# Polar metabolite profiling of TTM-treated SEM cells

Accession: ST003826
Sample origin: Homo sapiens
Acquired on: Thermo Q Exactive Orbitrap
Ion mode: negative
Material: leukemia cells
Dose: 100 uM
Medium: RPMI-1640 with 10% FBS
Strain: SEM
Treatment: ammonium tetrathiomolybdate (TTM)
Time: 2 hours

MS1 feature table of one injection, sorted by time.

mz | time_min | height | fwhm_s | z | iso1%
350.036 | 13.43 | 4.0e5 | 15 | - | -
376.051 | 13.43 | 2.7e5 | 54 | - | -
304.039 | 13.43 | 2.1e5 | 78 | - | -
400.051 | 13.47 | 2.8e5 | 82 | - | -
262.020 | 13.49 | 2.6e5 | 26 | - | -
361.041 | 13.51 | 1.1e6 | 98 | - | -
407.047 | 13.51 | 4.5e5 | 63 | - | -
399.056 | 13.51 | 2.5e5 | 115 | - | -
187.024 | 13.53 | 2.1e6 | 25 | 1 | 8
265.019 | 13.53 | 2.0e6 | 17 | 1 | 9
166.014 | 13.53 | 1.3e6 | 19 | - | -
122.024 | 13.53 | 6.1e5 | 31 | - | -
199.024 | 13.53 | 4.6e5 | 88 | - | -
364.051 | 13.53 | 3.0e5 | 28 | - | -
463.072 | 13.53 | 2.8e5 | 52 | - | -
281.030 | 13.53 | 2.6e5 | 57 | - | -
292.031 | 13.57 | 5.0e5 | 37 | - | -
377.036 | 13.57 | 4.4e5 | 102 | - | -
284.041 | 13.57 | 3.5e5 | 62 | - | -
321.065 | 13.59 | 3.2e6 | 14 | - | -
210.004 | 13.59 | 2.6e6 | 14 | 1 | 8
140.983 | 13.59 | 2.5e6 | 14 | 1 | 6
331.030 | 13.59 | 2.3e6 | 75 | 1 | 15
240.051 | 13.59 | 1.8e6 | 14 | 1 | 11
359.025 | 13.59 | 1.4e6 | 37 | 1 | 13
287.004 | 13.59 | 1.1e6 | 14 | 1 | 10
175.024 | 13.59 | 8.5e5 | 26 | - | -
216.051 | 13.59 | 5.9e5 | 14 | - | -
159.527 | 13.59 | 3.9e5 | 14 | - | -
329.015 | 13.59 | 3.7e5 | 101 | - | -
424.036 | 13.59 | 2.3e5 | 15 | - | -
457.061 | 13.59 | 2.1e5 | 57 | - | -
509.077 | 13.59 | 2.0e5 | 19 | - | -
491.067 | 13.59 | 1.9e5 | 84 | - | -
189.004 | 13.61 | 2.4e6 | 5 | - | -
364.990 | 13.61 | 2.1e6 | 5 | 1 | 16
207.014 | 13.61 | 1.5e6 | 7 | - | -
210.972 | 13.61 | 1.4e6 | 7 | - | -
342.044 | 13.61 | 1.2e6 | 18 | - | -
105.936 | 13.61 | 6.0e5 | 5 | - | -
